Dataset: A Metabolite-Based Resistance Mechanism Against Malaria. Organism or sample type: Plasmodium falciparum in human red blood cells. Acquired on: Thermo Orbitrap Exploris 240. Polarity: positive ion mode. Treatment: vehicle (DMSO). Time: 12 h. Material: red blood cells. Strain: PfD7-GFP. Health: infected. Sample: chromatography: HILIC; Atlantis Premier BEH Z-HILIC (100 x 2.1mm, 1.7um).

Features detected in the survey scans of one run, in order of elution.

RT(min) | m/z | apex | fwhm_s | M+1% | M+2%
8.19 | 130.1588 | 3.4e5 | 32 | 9 | -
8.19 | 440.2498 | 1.1e5 | 24 | 20 | -
8.19 | 186.9807 | 1.1e5 | 29 | - | -
8.19 | 256.1752 | 8.8e4 | 29 | - | -
8.19 | 306.1511 | 6.1e4 | 24 | - | -
8.21 | 112.0948 | 7.1e4 | 32 | - | -
8.22 | 184.9853 | 2.5e5 | 29 | - | -
8.24 | 185.9831 | 3.8e5 | 29 | - | -
8.25 | 239.1486 | 1.9e5 | 29 | - | -
8.27 | 118.0860 | 4.6e5 | 11 | - | -
8.28 | 194.1172 | 4.1e5 | 6 | - | -
8.28 | 115.1228 | 2.8e5 | 30 | - | -
8.28 | 139.1228 | 1.9e5 | 33 | - | -
8.28 | 184.1805 | 1.5e5 | 30 | - | -
8.28 | 100.1119 | 1.1e5 | 32 | - | -
8.28 | 143.1541 | 7.4e4 | 30 | - | -
8.30 | 195.1226 | 2.1e5 | 30 | 9 | -
8.30 | 96.9216 | 1.3e5 | 4 | - | -
8.30 | 310.1393 | 1.2e5 | 11 | 15 | -
8.30 | 261.1442 | 1.0e5 | 13 | - | -
8.30 | 217.1043 | 7.8e4 | 14 | - | -
8.30 | 300.2013 | 7.6e4 | 30 | - | -
8.30 | 375.3212 | 7.4e4 | 8 | - | -
8.31 | 168.0653 | 7.5e4 | 5 | - | -
8.33 | 160.0966 | 7.1e4 | 19 | - | -
8.34 | 88.0634 | 5.8e4 | 4 | - | -
8.36 | 285.0466 | 4.0e5 | 7 | - | -
8.36 | 287.0436 | 2.7e5 | 7 | - | -
8.36 | 338.0498 | 2.5e5 | 7 | - | -
8.36 | 283.0495 | 2.3e5 | 7 | - | -
8.36 | 340.0467 | 2.0e5 | 7 | - | -
8.36 | 177.0432 | 1.9e5 | 7 | - | -
8.36 | 179.0403 | 1.9e5 | 7 | - | -
8.36 | 707.0746 | 1.8e5 | 7 | - | -
8.36 | 336.0527 | 1.3e5 | 7 | - | -
8.36 | 552.0595 | 1.3e5 | 6 | - | -
8.36 | 553.0577 | 1.0e5 | 6 | - | -
8.36 | 721.0538 | 9.8e4 | 7 | - | -
8.36 | 342.0438 | 8.4e4 | 7 | - | -
8.36 | 551.0608 | 7.8e4 | 6 | - | -
8.36 | 79.2300 | 7.3e4 | 5 | - | -
8.36 | 181.0373 | 7.0e4 | 7 | - | -
8.36 | 289.0407 | 6.7e4 | 7 | - | -
8.36 | 79.0081 | 6.1e4 | 4 | - | -
8.38 | 554.0563 | 1.1e5 | 6 | 59 | 33
8.41 | 80.9476 | 4.6e5 | 3 | - | -
8.41 | 93.0188 | 6.0e4 | 4 | - | -
8.42 | 718.0213 | 2.5e5 | 3 | - | -
8.42 | 716.0243 | 2.0e5 | 3 | - | -
8.42 | 720.0182 | 2.0e5 | 3 | - | -
8.42 | 290.0020 | 1.2e5 | 3 | - | -
8.42 | 722.0153 | 1.2e5 | 3 | - | -
8.42 | 714.0274 | 1.0e5 | 4 | - | -
8.42 | 343.0051 | 7.4e4 | 3 | - | -
8.42 | 345.0022 | 7.0e4 | 3 | - | -
8.42 | 291.9992 | 6.9e4 | 3 | - | -
8.42 | 288.0049 | 6.3e4 | 3 | - | -
8.44 | 96.9216 | 8.1e4 | 6 | - | -
8.44 | 743.7606 | 6.5e4 | 5 | - | -
8.45 | 256.8204 | 4.4e5 | 4 | - | -
8.45 | 138.9062 | 4.2e5 | 3 | - | -
8.45 | 372.7374 | 3.7e5 | 4 | - | -
8.45 | 254.8233 | 3.6e5 | 4 | - | -
8.45 | 490.6514 | 3.4e5 | 3 | - | -
8.45 | 434.6900 | 3.2e5 | 4 | - | -
8.45 | 488.6545 | 2.9e5 | 4 | - | -
8.45 | 200.8589 | 2.8e5 | 4 | - | -
8.45 | 374.7345 | 2.7e5 | 4 | - | -
8.45 | 318.7730 | 2.7e5 | 4 | - | -
8.45 | 140.9033 | 2.6e5 | 5 | - | -
8.45 | 370.7403 | 1.9e5 | 3 | - | -
8.45 | 258.8174 | 1.8e5 | 5 | - | -
8.45 | 376.7315 | 1.2e5 | 3 | - | -
8.47 | 322.8106 | 5.1e5 | 4 | - | -
8.47 | 460.7823 | 4.4e5 | 3 | - | -
8.47 | 382.7662 | 3.8e5 | 4 | - | -
8.47 | 326.8047 | 3.3e5 | 4 | - | -
8.47 | 394.7919 | 3.0e5 | 3 | - | -
8.47 | 266.8491 | 2.5e5 | 4 | - | -
8.47 | 448.7563 | 2.4e5 | 3 | - | -
8.47 | 586.7280 | 2.2e5 | 4 | - | -
8.47 | 210.8877 | 1.9e5 | 5 | - | -
8.47 | 264.8520 | 1.7e5 | 4 | - | -
8.47 | 121.9742 | 1.3e5 | 6 | - | -
8.47 | 341.2656 | 6.3e4 | 16 | - | -
8.48 | 538.7983 | 5.1e5 | 5 | - | -
8.48 | 536.8012 | 5.1e5 | 5 | - | -
8.48 | 606.7855 | 4.0e5 | 4 | - | -
8.48 | 604.7886 | 3.9e5 | 4 | - | -
8.48 | 104.0704 | 3.9e5 | 10 | - | -
8.48 | 528.7694 | 3.8e5 | 4 | - | -
8.48 | 674.7727 | 3.2e5 | 4 | - | -
8.48 | 458.7852 | 3.2e5 | 4 | - | -
8.48 | 596.7568 | 2.8e5 | 4 | - | -
8.48 | 526.7725 | 2.7e5 | 4 | - | -
8.48 | 404.8208 | 2.6e5 | 4 | - | -
8.48 | 414.8496 | 2.6e5 | 5 | - | -
8.48 | 336.8335 | 2.2e5 | 4 | - | -
8.48 | 664.7439 | 2.2e5 | 3 | - | -
8.48 | 594.7597 | 2.2e5 | 4 | - | -
8.48 | 150.9321 | 2.1e5 | 6 | - | -
8.48 | 662.7470 | 1.9e5 | 4 | - | -
8.48 | 346.8623 | 1.8e5 | 5 | - | -
8.48 | 472.8080 | 1.7e5 | 5 | - | -
8.48 | 540.7950 | 1.6e5 | 4 | - | -
8.48 | 608.7826 | 1.4e5 | 4 | - | -
8.48 | 278.8750 | 7.7e4 | 4 | - | -
8.50 | 682.8047 | 5.6e5 | 6 | 8 | 69
8.50 | 750.7919 | 4.0e5 | 7 | 14 | 63
8.50 | 672.7761 | 3.1e5 | 4 | - | -
8.50 | 742.7604 | 2.3e5 | 4 | - | -
8.50 | 740.7633 | 2.2e5 | 4 | - | -
8.50 | 820.7762 | 1.8e5 | 6 | - | -
8.50 | 226.9607 | 1.5e5 | 7 | - | -
8.50 | 810.7475 | 1.5e5 | 4 | - | -
8.50 | 808.7507 | 1.2e5 | 3 | - | -
8.50 | 550.8241 | 1.0e5 | 5 | - | -
8.50 | 482.8366 | 9.7e4 | 5 | - | -
8.50 | 676.7698 | 8.5e4 | 5 | - | -
8.50 | 618.8112 | 7.4e4 | 5 | - | -
8.50 | 87.0439 | 6.8e4 | 8 | - | -
8.50 | 443.3336 | 6.7e4 | 11 | - | -
8.50 | 220.9237 | 6.3e4 | 4 | - | -
8.50 | 686.7992 | 6.0e4 | 6 | - | -
8.51 | 105.0421 | 2.9e5 | 10 | - | -
8.51 | 818.7797 | 2.7e5 | 6 | - | -
8.51 | 132.0030 | 1.6e5 | 7 | - | -
8.51 | 886.7661 | 9.5e4 | 6 | 52 | 96
8.51 | 876.7378 | 7.2e4 | 5 | - | -
8.51 | 65.0127 | 7.1e4 | 8 | - | -
8.51 | 82.0262 | 6.9e4 | 9 | - | -
8.51 | 858.7862 | 6.6e4 | 6 | - | -
8.51 | 86.0599 | 6.0e4 | 12 | - | -
8.51 | 878.7343 | 5.9e4 | 5 | - | -
8.53 | 135.0027 | 2.0e5 | 8 | - | -
8.53 | 270.9775 | 1.4e5 | 6 | - | -
8.53 | 726.8271 | 7.9e4 | 4 | - | -
8.53 | 823.7936 | 6.7e4 | 5 | 72 | -
8.53 | 267.9778 | 6.3e4 | 6 | - | -
8.53 | 790.7985 | 6.1e4 | 3 | - | -
8.55 | 828.8081 | 4.1e5 | 8 | 33 | 31
8.55 | 896.7951 | 2.0e5 | 7 | 29 | 36
8.55 | 804.8431 | 1.2e5 | 4 | - | -
8.55 | 62.9879 | 1.2e5 | 7 | - | -
8.55 | 862.8013 | 1.1e5 | 7 | 58 | -
8.55 | 794.8141 | 1.0e5 | 6 | - | -
8.55 | 765.8350 | 8.6e4 | 7 | 52 | -
8.55 | 144.0653 | 8.2e4 | 70 | - | -
8.55 | 166.0858 | 7.0e4 | 7 | - | -
8.55 | 731.8416 | 6.7e4 | 6 | - | -
8.55 | 70.5421 | 6.1e4 | 6 | - | -
8.55 | 697.8479 | 6.0e4 | 7 | - | -
8.56 | 116.0704 | 2.1e5 | 88 | - | -
8.56 | 833.8223 | 1.4e5 | 6 | 31 | -
8.56 | 799.8288 | 1.3e5 | 6 | 30 | -
8.56 | 736.8562 | 7.6e4 | 6 | - | -
8.58 | 867.8161 | 1.4e5 | 7 | - | -
8.58 | 872.8300 | 8.1e4 | 6 | - | -
8.58 | 389.2504 | 6.7e4 | 15 | - | -
8.59 | 261.1305 | 3.6e5 | 16 | - | -
8.59 | 320.1325 | 1.1e5 | 7 | - | -
8.59 | 305.1566 | 9.8e4 | 15 | - | -
8.59 | 273.1670 | 9.5e4 | 11 | - | -
8.61 | 331.2087 | 6.3e4 | 19 | - | -
8.62 | 217.1043 | 3.5e5 | 11 | - | -
8.64 | 173.0782 | 2.2e5 | 13 | - | -
8.64 | 250.0408 | 1.4e5 | 7 | - | -
8.64 | 215.1251 | 7.1e4 | 13 | - | -
8.64 | 176.1279 | 5.9e4 | 26 | - | -
8.65 | 132.1016 | 4.6e5 | 35 | - | -
8.65 | 144.1017 | 2.7e5 | 7 | 7 | -
8.65 | 146.1650 | 2.6e5 | 25 | 8 | -
8.65 | 378.8998 | 1.2e5 | 14 | - | -
8.65 | 582.8617 | 7.0e4 | 8 | - | -
8.67 | 83.0602 | 1.6e5 | 21 | - | -
8.67 | 446.8871 | 1.2e5 | 12 | - | -
8.67 | 514.8743 | 7.7e4 | 13 | - | -
8.67 | 504.8458 | 6.7e4 | 9 | - | -
8.68 | 310.9125 | 8.4e4 | 19 | - | -
8.68 | 368.8710 | 7.2e4 | 13 | - | -
8.68 | 436.8584 | 7.0e4 | 12 | - | -
8.68 | 307.8922 | 6.5e4 | 21 | - | -
8.70 | 242.9251 | 2.9e5 | 22 | - | -
8.72 | 72.0807 | 2.2e5 | 22 | - | -
8.72 | 90.0911 | 9.2e4 | 111 | - | -
8.72 | 97.0758 | 6.2e4 | 60 | - | -
8.73 | 194.1173 | 3.5e5 | 61 | - | -
8.73 | 115.1228 | 3.3e5 | 17 | - | -
8.75 | 261.1442 | 2.6e5 | 6 | 9 | -
8.75 | 305.1478 | 1.6e5 | 9 | 12 | 41
8.75 | 232.8963 | 1.3e5 | 16 | - | -
8.76 | 130.1588 | 3.2e5 | 22 | - | -
8.78 | 69.0446 | 8.5e4 | 63 | - | -
8.81 | 117.1384 | 7.2e4 | 61 | - | -
8.82 | 187.1075 | 3.7e5 | 6 | 10 | -
8.84 | 118.0861 | 3.8e5 | 20 | - | -
8.84 | 171.1489 | 2.1e5 | 79 | - | -
8.85 | 230.0955 | 1.1e5 | 8 | 15 | -
8.85 | 245.1064 | 9.2e4 | 11 | - | -
8.88 | 133.0735 | 9.9e4 | 3 | - | -
